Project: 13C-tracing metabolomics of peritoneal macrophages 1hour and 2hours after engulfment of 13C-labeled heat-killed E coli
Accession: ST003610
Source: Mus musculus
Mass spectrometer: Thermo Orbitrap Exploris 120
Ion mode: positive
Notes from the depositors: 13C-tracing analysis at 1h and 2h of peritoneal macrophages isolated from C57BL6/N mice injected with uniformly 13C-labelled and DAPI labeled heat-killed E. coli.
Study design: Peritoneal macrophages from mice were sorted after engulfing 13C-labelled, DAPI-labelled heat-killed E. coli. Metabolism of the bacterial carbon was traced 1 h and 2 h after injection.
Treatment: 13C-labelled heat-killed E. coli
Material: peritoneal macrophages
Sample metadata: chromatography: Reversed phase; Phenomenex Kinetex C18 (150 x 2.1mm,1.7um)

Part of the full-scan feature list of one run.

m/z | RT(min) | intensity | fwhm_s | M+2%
780.807 | 0.59 | 5.7e4 | 1 | -
442.870 | 0.59 | 5.6e4 | 1 | -
767.843 | 0.59 | 5.3e4 | 1 | -
185.115 | 0.59 | 5.2e4 | 3 | -
74.096 | 0.59 | 4.9e4 | 3 | -
900.807 | 0.59 | 4.9e4 | 1 | -
715.829 | 0.59 | 4.7e4 | 1 | -
488.873 | 0.59 | 4.5e4 | 2 | -
417.879 | 0.59 | 4.1e4 | 1 | -
202.078 | 0.59 | 9.0e5 | 9 | -
144.063 | 0.59 | 3.6e5 | 1 | -
425.215 | 0.59 | 2.7e5 | 2 | -
623.007 | 0.59 | 2.5e5 | 1 | -
156.042 | 0.59 | 2.3e5 | 2 | -
441.189 | 0.59 | 1.4e5 | 1 | -
274.873 | 0.59 | 1.1e5 | 1 | -
546.824 | 0.59 | 1.1e5 | 1 | -
357.250 | 0.59 | 1.0e5 | 1 | -
124.923 | 0.59 | 1.0e5 | 1 | -
301.075 | 0.59 | 7.1e4 | 2 | -
173.078 | 0.59 | 6.9e4 | 2 | -
349.892 | 0.59 | 6.6e4 | 2 | -
308.890 | 0.59 | 4.9e4 | 1 | -
207.972 | 0.60 | 7.3e5 | 1 | -
122.081 | 0.60 | 7.0e5 | 1 | -
351.057 | 0.60 | 6.4e5 | 1 | -
277.062 | 0.60 | 5.5e5 | 2 | -
419.045 | 0.60 | 5.5e5 | 1 | -
299.044 | 0.60 | 4.4e5 | 1 | -
275.960 | 0.60 | 4.0e5 | 1 | -
223.946 | 0.60 | 1.9e5 | 1 | -
281.904 | 0.60 | 6.8e4 | 2 | -
179.128 | 0.60 | 6.6e4 | 2 | -
215.064 | 0.60 | 4.0e4 | 1 | -
185.990 | 0.60 | 8.0e5 | 1 | -
106.050 | 0.60 | 6.0e5 | 1 | -
237.974 | 0.60 | 3.4e5 | 1 | -
305.001 | 0.60 | 3.2e5 | 1 | -
191.040 | 0.60 | 2.5e5 | 2 | -
120.966 | 0.60 | 1.8e5 | 1 | -
201.964 | 0.60 | 1.6e5 | 1 | -
76.039 | 0.60 | 1.6e5 | 2 | -
177.025 | 0.60 | 1.6e5 | 1 | -
238.045 | 0.60 | 1.3e5 | 1 | -
179.982 | 0.60 | 1.3e5 | 1 | -
140.068 | 0.60 | 1.3e5 | 2 | -
199.991 | 0.60 | 1.1e5 | 2 | -
193.082 | 0.60 | 1.0e5 | 1 | -
240.106 | 0.60 | 5.8e4 | 1 | -
320.975 | 0.60 | 5.6e4 | 3 | -
218.920 | 0.60 | 5.4e4 | 2 | -
352.897 | 0.60 | 5.4e4 | 2 | -
296.066 | 0.61 | 7.1e5 | 1 | -
283.019 | 0.61 | 6.4e5 | 3 | -
169.058 | 0.61 | 4.6e5 | 2 | -
133.061 | 0.61 | 3.9e5 | 1 | -
311.005 | 0.61 | 2.7e5 | 1 | -
408.084 | 0.61 | 1.9e5 | 1 | -
105.111 | 0.61 | 1.8e5 | 1 | -
222.029 | 0.61 | 1.7e5 | 1 | -
116.034 | 0.61 | 1.7e5 | 1 | -
332.987 | 0.61 | 1.7e5 | 1 | -
234.108 | 0.61 | 1.4e5 | 1 | -
155.043 | 0.61 | 1.4e5 | 1 | -
220.968 | 0.61 | 1.4e5 | 1 | -
430.067 | 0.61 | 1.1e5 | 1 | -
235.092 | 0.61 | 1.1e5 | 2 | -
386.103 | 0.61 | 1.1e5 | 1 | -
217.082 | 0.61 | 9.1e4 | 3 | -
207.098 | 0.61 | 8.9e4 | 1 | -
298.993 | 0.61 | 8.0e4 | 2 | -
151.048 | 0.61 | 5.8e4 | 2 | -
305.949 | 0.61 | 5.0e4 | 2 | -
140.506 | 0.61 | 4.8e4 | 1 | -
98.984 | 0.61 | 8.8e5 | 1 | -
295.001 | 0.61 | 7.8e5 | 1 | -
90.055 | 0.61 | 6.8e5 | 1 | -
130.050 | 0.61 | 6.5e5 | 2 | -
163.978 | 0.61 | 6.4e5 | 1 | -
420.015 | 0.61 | 5.1e5 | 1 | -
398.033 | 0.61 | 4.9e5 | 1 | -
178.009 | 0.61 | 4.1e5 | 2 | -
203.150 | 0.61 | 3.9e5 | 1 | -
332.956 | 0.61 | 3.4e5 | 1 | -
441.997 | 0.61 | 3.4e5 | 1 | -
392.977 | 0.61 | 2.4e5 | 1 | -
289.023 | 0.61 | 2.4e5 | 1 | -
463.979 | 0.61 | 2.3e5 | 1 | -
273.019 | 0.61 | 2.1e5 | 1 | -
374.941 | 0.61 | 2.0e5 | 1 | -
414.960 | 0.61 | 1.9e5 | 1 | -
325.005 | 0.61 | 1.8e5 | 1 | -
110.027 | 0.61 | 1.6e5 | 2 | -
331.070 | 0.61 | 1.5e5 | 1 | -
414.038 | 0.61 | 1.3e5 | 1 | -
88.039 | 0.61 | 1.3e5 | 2 | -
131.501 | 0.61 | 1.2e5 | 1 | -
104.071 | 0.61 | 1.2e5 | 2 | -
353.052 | 0.61 | 1.2e5 | 1 | -
253.008 | 0.61 | 1.1e5 | 3 | -
124.531 | 0.61 | 9.8e4 | 1 | -
390.915 | 0.61 | 9.2e4 | 1 | -
346.987 | 0.61 | 8.9e4 | 1 | -
318.978 | 0.61 | 8.7e4 | 1 | -
430.016 | 0.61 | 8.5e4 | 2 | -
432.900 | 0.61 | 8.1e4 | 1 | -
187.958 | 0.61 | 8.1e4 | 2 | -
185.032 | 0.61 | 7.8e4 | 1 | -
121.012 | 0.61 | 7.4e4 | 2 | -
408.034 | 0.61 | 7.2e4 | 1 | -
316.055 | 0.61 | 6.5e4 | 1 | -
204.995 | 0.61 | 6.4e4 | 1 | -
156.027 | 0.61 | 6.2e4 | 1 | -
152.032 | 0.61 | 6.2e4 | 2 | -
434.897 | 0.61 | 6.1e4 | 1 | -
216.063 | 0.61 | 6.1e4 | 2 | -
583.938 | 0.61 | 5.8e4 | 1 | -
222.968 | 0.61 | 5.7e4 | 1 | -
339.984 | 0.61 | 5.3e4 | 1 | -
340.979 | 0.61 | 5.1e4 | 1 | -
451.998 | 0.61 | 4.7e4 | 1 | -
187.955 | 0.61 | 4.4e4 | 1 | -
257.074 | 0.61 | 4.0e4 | 3 | -
165.976 | 0.61 | 3.9e4 | 2 | -
289.945 | 0.62 | 7.4e5 | 2 | -
227.944 | 0.62 | 4.8e5 | 2 | -
120.066 | 0.62 | 4.7e5 | 2 | -
251.037 | 0.62 | 3.7e5 | 1 | -
305.919 | 0.62 | 2.9e5 | 2 | -
285.903 | 0.62 | 2.4e5 | 2 | -
436.941 | 0.62 | 2.1e5 | 1 | -
243.918 | 0.62 | 2.1e5 | 1 | -
287.900 | 0.62 | 2.0e5 | 2 | -
347.903 | 0.62 | 1.9e5 | 2 | -
229.941 | 0.62 | 1.4e5 | 2 | -
339.021 | 0.62 | 1.4e5 | 1 | -
192.987 | 0.62 | 1.4e5 | 3 | -
317.039 | 0.62 | 1.3e5 | 1 | -
301.877 | 0.62 | 1.2e5 | 2 | -
102.055 | 0.62 | 1.2e5 | 2 | -
114.066 | 0.62 | 1.2e5 | 1 | -
201.934 | 0.62 | 1.2e5 | 1 | -
176.103 | 0.62 | 1.1e5 | 1 | -
363.877 | 0.62 | 9.6e4 | 1 | -
452.915 | 0.62 | 9.6e4 | 2 | -
376.938 | 0.62 | 8.9e4 | 1 | -
303.874 | 0.62 | 8.7e4 | 1 | -
163.110 | 0.62 | 7.9e4 | 2 | -
151.071 | 0.62 | 7.5e4 | 1 | -
297.967 | 0.62 | 7.2e4 | 3 | -
245.916 | 0.62 | 7.1e4 | 2 | -
153.077 | 0.62 | 6.7e4 | 2 | -
369.885 | 0.62 | 6.3e4 | 2 | -
361.003 | 0.62 | 6.2e4 | 1 | -
359.836 | 0.62 | 6.0e4 | 1 | -
349.900 | 0.62 | 5.7e4 | 2 | -
311.927 | 0.62 | 5.6e4 | 2 | -
159.076 | 0.62 | 5.5e4 | 1 | -
361.833 | 0.62 | 5.4e4 | 1 | -
556.900 | 0.62 | 5.1e4 | 1 | -
210.998 | 0.62 | 4.8e4 | 2 | -
198.085 | 0.62 | 4.6e4 | 1 | -
108.012 | 0.62 | 4.4e4 | 2 | -
405.862 | 0.62 | 4.4e4 | 2 | -
321.893 | 0.62 | 4.2e4 | 2 | -
192.024 | 0.62 | 4.4e5 | 2 | -
96.922 | 0.62 | 2.6e5 | 2 | -
193.155 | 0.62 | 1.9e5 | 1 | -
82.945 | 0.62 | 1.9e5 | 2 | -
205.068 | 0.62 | 1.8e5 | 2 | -
214.006 | 0.62 | 1.5e5 | 1 | -
409.904 | 0.62 | 1.4e5 | 2 | -
311.983 | 0.62 | 1.1e5 | 1 | -
345.859 | 0.62 | 8.0e4 | 1 | -
271.965 | 0.62 | 6.6e4 | 1 | -
425.877 | 0.62 | 6.6e4 | 2 | -
177.087 | 0.62 | 6.5e4 | 2 | -
255.098 | 0.62 | 6.1e4 | 1 | -
102.092 | 0.62 | 5.9e4 | 8 | -
229.980 | 0.62 | 5.7e4 | 2 | -
333.965 | 0.62 | 5.5e4 | 1 | -
267.963 | 0.62 | 5.4e4 | 2 | -
235.967 | 0.62 | 5.1e4 | 2 | -
319.950 | 0.62 | 4.3e4 | 1 | -
365.940 | 0.62 | 4.2e4 | 2 | -
113.060 | 0.62 | 3.6e4 | 3 | -
235.165 | 0.62 | 7.6e5 | 1 | -
203.053 | 0.62 | 6.4e5 | 2 | -
80.948 | 0.62 | 5.8e5 | 2 | -
74.060 | 0.62 | 2.6e5 | 1 | -
279.191 | 0.62 | 2.5e5 | 1 | -
222.889 | 0.62 | 2.2e5 | 2 | -
158.922 | 0.62 | 2.2e5 | 2 | -
119.086 | 0.62 | 2.1e5 | 2 | -
257.147 | 0.62 | 1.5e5 | 1 | -
280.847 | 0.62 | 1.1e5 | 2 | -
238.863 | 0.62 | 1.0e5 | 2 | -
323.011 | 0.62 | 1.0e5 | 2 | -
138.907 | 0.62 | 9.5e4 | 2 | -
214.969 | 0.62 | 9.2e4 | 3 | -
256.821 | 0.62 | 8.7e4 | 2 | -
198.862 | 0.62 | 7.2e4 | 1 | -
196.865 | 0.62 | 6.9e4 | 2 | -
112.896 | 0.62 | 6.8e4 | 2 | -
254.824 | 0.62 | 6.8e4 | 2 | -
243.026 | 0.62 | 6.4e4 | 6 | -
387.922 | 0.62 | 5.5e4 | 2 | -
326.108 | 0.62 | 5.4e4 | 2 | -
258.865 | 0.62 | 5.4e4 | 2 | -
272.795 | 0.62 | 5.4e4 | 1 | -
296.821 | 0.62 | 5.3e4 | 2 | -
196.878 | 0.62 | 5.1e4 | 2 | -
258.818 | 0.62 | 4.9e4 | 2 | -
212.043 | 0.62 | 4.8e4 | 4 | -
218.114 | 0.62 | 4.8e4 | 2 | -
206.894 | 0.62 | 4.6e4 | 2 | -
182.902 | 0.62 | 4.2e4 | 1 | -
115.076 | 0.62 | 4.1e4 | 34 | -
338.806 | 0.62 | 3.7e4 | 1 | -
298.818 | 0.62 | 3.7e4 | 1 | -
199.169 | 0.62 | 3.6e4 | 64 | -
274.839 | 0.62 | 3.6e4 | 1 | -
249.156 | 0.63 | 8.2e5 | 1 | -
122.027 | 0.63 | 6.9e5 | 1 | -
180.904 | 0.63 | 4.5e5 | 2 | -
262.907 | 0.63 | 3.2e5 | 2 | -
219.027 | 0.63 | 8.4e4 | 1 | -
277.176 | 0.63 | 7.6e4 | 1 | -
80.049 | 0.63 | 7.0e4 | 3 | -
284.889 | 0.63 | 6.7e4 | 2 | -
224.886 | 0.63 | 6.6e4 | 2 | -
140.904 | 0.63 | 6.5e4 | 2 | -
320.866 | 0.63 | 6.2e4 | 2 | -
240.925 | 0.63 | 5.7e4 | 2 | -
225.016 | 0.63 | 5.2e4 | 5 | -
365.105 | 0.63 | 5.1e4 | 2 | -
300.863 | 0.63 | 4.5e4 | 2 | -
263.074 | 0.63 | 4.2e4 | 2 | -
306.049 | 0.63 | 4.2e4 | 1 | -
146.118 | 0.63 | 7.1e5 | 1 | -
278.881 | 0.63 | 1.0e5 | 2 | -
255.145 | 0.63 | 6.5e4 | 1 | -
382.866 | 0.63 | 5.2e4 | 2 | -
342.848 | 0.63 | 5.1e4 | 2 | -
121.088 | 0.64 | 2.3e5 | 1 | -
117.074 | 0.64 | 2.2e5 | 1 | -
389.973 | 0.64 | 1.1e5 | 2 | -
134.118 | 0.64 | 9.4e4 | 1 | -
465.968 | 0.64 | 6.2e4 | 8 | -
191.103 | 0.64 | 6.1e4 | 2 | -
332.562 | 0.64 | 6.0e4 | 1 | -
383.965 | 0.64 | 5.5e4 | 4 | -
325.043 | 0.64 | 6.9e5 | 1 | -
347.025 | 0.64 | 5.3e5 | 1 | -
369.007 | 0.64 | 1.5e5 | 1 | -
238.928 | 0.64 | 8.2e4 | 7 | -
246.181 | 0.64 | 8.1e4 | 2 | -
472.040 | 0.64 | 6.6e4 | 1 | -
370.052 | 0.65 | 4.6e5 | 1 | -
367.991 | 0.65 | 2.9e5 | 2 | -
346.041 | 0.65 | 2.5e5 | 2 | -
112.051 | 0.65 | 1.9e5 | 1 | -
244.093 | 0.65 | 1.3e5 | 1 | -
130.602 | 0.65 | 1.3e5 | 1 | -
266.075 | 0.65 | 7.4e4 | 1 | -
582.061 | 0.65 | 5.8e4 | 4 | -
368.023 | 0.65 | 4.9e4 | 2 | -
337.062 | 0.65 | 4.5e4 | 3 | -
324.059 | 0.65 | 8.3e5 | 1 | -
247.042 | 0.65 | 7.9e5 | 1 | -
386.047 | 0.65 | 3.3e5 | 1 | -
268.052 | 0.65 | 2.6e5 | 2 | -
393.018 | 0.65 | 1.9e5 | 1 | -
263.016 | 0.65 | 1.7e5 | 1 | -
274.187 | 0.65 | 1.4e5 | 1 | -
496.051 | 0.65 | 1.4e5 | 1 | -
338.182 | 0.65 | 1.2e5 | 2 | -
490.995 | 0.65 | 9.3e4 | 1 | -
232.129 | 0.65 | 6.5e4 | 1 | -
210.933 | 0.65 | 5.7e4 | 3 | -
350.050 | 0.65 | 5.6e4 | 3 | -
246.091 | 0.65 | 4.5e4 | 1 | -
331.054 | 0.65 | 4.2e4 | 3 | -
387.010 | 0.66 | 1.2e5 | 1 | -
474.069 | 0.66 | 1.1e5 | 1 | -
359.088 | 0.66 | 8.0e4 | 2 | -
152.056 | 0.66 | 6.4e4 | 1 | -
710.364 | 0.66 | 9.0e5 | 1 | -
621.444 | 0.66 | 7.5e5 | 1 | -
137.046 | 0.66 | 6.3e5 | 2 | 9
621.569 | 0.66 | 4.4e5 | 1 | -
327.059 | 0.66 | 3.8e5 | 1 | -
679.067 | 0.66 | 3.6e5 | 1 | -
147.594 | 0.66 | 3.1e5 | 1 | -
288.203 | 0.66 | 3.1e5 | 1 | -
621.068 | 0.66 | 2.8e5 | 1 | -
405.209 | 0.66 | 2.1e5 | 1 | -
679.353 | 0.66 | 1.9e5 | 1 | -
243.183 | 0.66 | 1.9e5 | 1 | -
307.083 | 0.66 | 1.9e5 | 1 | -
246.145 | 0.66 | 1.1e5 | 1 | -
263.684 | 0.66 | 1.1e5 | 1 | -
175.108 | 0.66 | 1.1e5 | 1 | -
638.807 | 0.66 | 1.0e5 | 1 | -
144.605 | 0.66 | 1.0e5 | 1 | -
260.160 | 0.66 | 7.6e4 | 1 | -
653.112 | 0.66 | 6.0e4 | 1 | -
123.055 | 0.66 | 9.2e5 | 1 | -
248.149 | 0.66 | 8.1e5 | 1 | -
102.128 | 0.66 | 7.6e5 | 1 | -
621.319 | 0.66 | 6.2e5 | 1 | -
792.077 | 0.66 | 4.8e5 | 1 | -
827.755 | 0.66 | 4.5e5 | 1 | -
194.117 | 0.66 | 3.7e5 | 1 | -
679.210 | 0.66 | 3.5e5 | 1 | -
709.649 | 0.66 | 3.5e5 | 1 | -
169.036 | 0.66 | 3.2e5 | 1 | -
206.130 | 0.66 | 3.1e5 | 1 | -
791.910 | 0.66 | 2.8e5 | 1 | -
241.155 | 0.66 | 2.8e5 | 1 | -
165.055 | 0.66 | 2.7e5 | 1 | -
346.047 | 0.66 | 2.7e5 | 1 | -
352.055 | 0.66 | 2.4e5 | 1 | -
621.695 | 0.66 | 2.4e5 | 1 | -
159.028 | 0.66 | 2.2e5 | 2 | -
123.103 | 0.66 | 2.1e5 | 1 | -
794.413 | 0.66 | 2.1e5 | 1 | -
219.134 | 0.66 | 2.0e5 | 1 | -
269.161 | 0.66 | 1.8e5 | 1 | -
384.772 | 0.66 | 1.7e5 | 1 | -
189.123 | 0.66 | 1.7e5 | 1 | -
256.850 | 0.66 | 1.6e5 | 1 | -
153.041 | 0.66 | 1.5e5 | 1 | -
309.089 | 0.66 | 1.5e5 | 1 | -
210.112 | 0.66 | 1.4e5 | 1 | -
202.180 | 0.66 | 1.2e5 | 1 | -
146.027 | 0.66 | 1.2e5 | 1 | -
133.032 | 0.66 | 1.2e5 | 1 | -
268.104 | 0.66 | 1.1e5 | 1 | -
229.155 | 0.66 | 1.1e5 | 1 | -
262.165 | 0.66 | 1.1e5 | 1 | -
179.048 | 0.66 | 9.7e4 | 1 | -
260.197 | 0.66 | 9.3e4 | 2 | -
215.016 | 0.66 | 9.2e4 | 1 | -
677.351 | 0.66 | 9.1e4 | 1 | -
72.081 | 0.66 | 9.0e4 | 1 | -
322.187 | 0.66 | 8.8e4 | 1 | -
594.435 | 0.66 | 8.5e4 | 2 | -
291.070 | 0.66 | 8.5e4 | 1 | -
253.118 | 0.66 | 8.3e4 | 2 | -
269.113 | 0.66 | 8.2e4 | 1 | -
158.118 | 0.66 | 7.8e4 | 1 | -
116.144 | 0.66 | 7.0e4 | 1 | -
450.032 | 0.66 | 6.8e4 | 1 | -
374.037 | 0.66 | 6.6e4 | 1 | -
680.926 | 0.66 | 6.4e4 | 2 | -
272.676 | 0.66 | 6.3e4 | 1 | -
477.069 | 0.66 | 5.9e4 | 1 | -
152.057 | 0.66 | 5.3e4 | 1 | -
705.941 | 0.66 | 5.1e4 | 1 | -
368.029 | 0.66 | 4.7e4 | 2 | -
163.053 | 0.66 | 4.5e4 | 1 | -
177.102 | 0.66 | 4.3e4 | 2 | -
104.053 | 0.66 | 3.7e4 | 2 | -
218.139 | 0.67 | 4.6e5 | 1 | -
261.058 | 0.67 | 3.2e5 | 2 | -
175.002 | 0.67 | 8.5e4 | 2 | -
307.044 | 0.67 | 7.9e4 | 1 | -
208.982 | 0.67 | 7.7e4 | 4 | -
277.032 | 0.67 | 7.5e4 | 2 | -
99.512 | 0.67 | 7.3e5 | 3 | -
441.788 | 0.67 | 4.3e4 | 1 | -
140.011 | 0.67 | 3.9e4 | 6 | -
173.078 | 0.68 | 4.1e4 | 4 | -
153.139 | 0.69 | 1.2e5 | 3 | -
192.138 | 0.69 | 4.0e4 | 2 | -
174.957 | 0.69 | 9.0e4 | 4 | -
280.097 | 0.69 | 4.7e4 | 12 | -
148.060 | 0.70 | 6.9e5 | 1 | -
344.014 | 0.70 | 8.0e4 | 10 | -
149.940 | 0.70 | 3.9e4 | 6 | -
86.097 | 0.71 | 2.5e5 | 4 | -
347.013 | 0.71 | 1.2e5 | 10 | -
236.957 | 0.71 | 9.8e4 | 5 | -
174.953 | 0.71 | 9.7e4 | 4 | -
138.122 | 0.71 | 9.5e4 | 5 | -
302.020 | 0.71 | 5.7e4 | 8 | -
471.024 | 0.71 | 5.4e4 | 5 | -
241.216 | 0.71 | 4.1e4 | 65 | -
119.001 | 0.71 | 4.0e4 | 5 | -
279.093 | 0.71 | 2.0e5 | 65 | -
381.986 | 0.71 | 1.2e5 | 4 | -
195.968 | 0.71 | 1.0e5 | 8 | -
560.079 | 0.71 | 1.9e5 | 9 | -
177.958 | 0.71 | 6.5e4 | 5 | -
211.941 | 0.71 | 6.0e4 | 7 | -
229.907 | 0.71 | 5.8e4 | 4 | -
88.076 | 0.71 | 4.3e4 | 7 | -
383.983 | 0.71 | 4.1e4 | 4 | -
74.096 | 0.71 | 4.0e4 | 7 | -
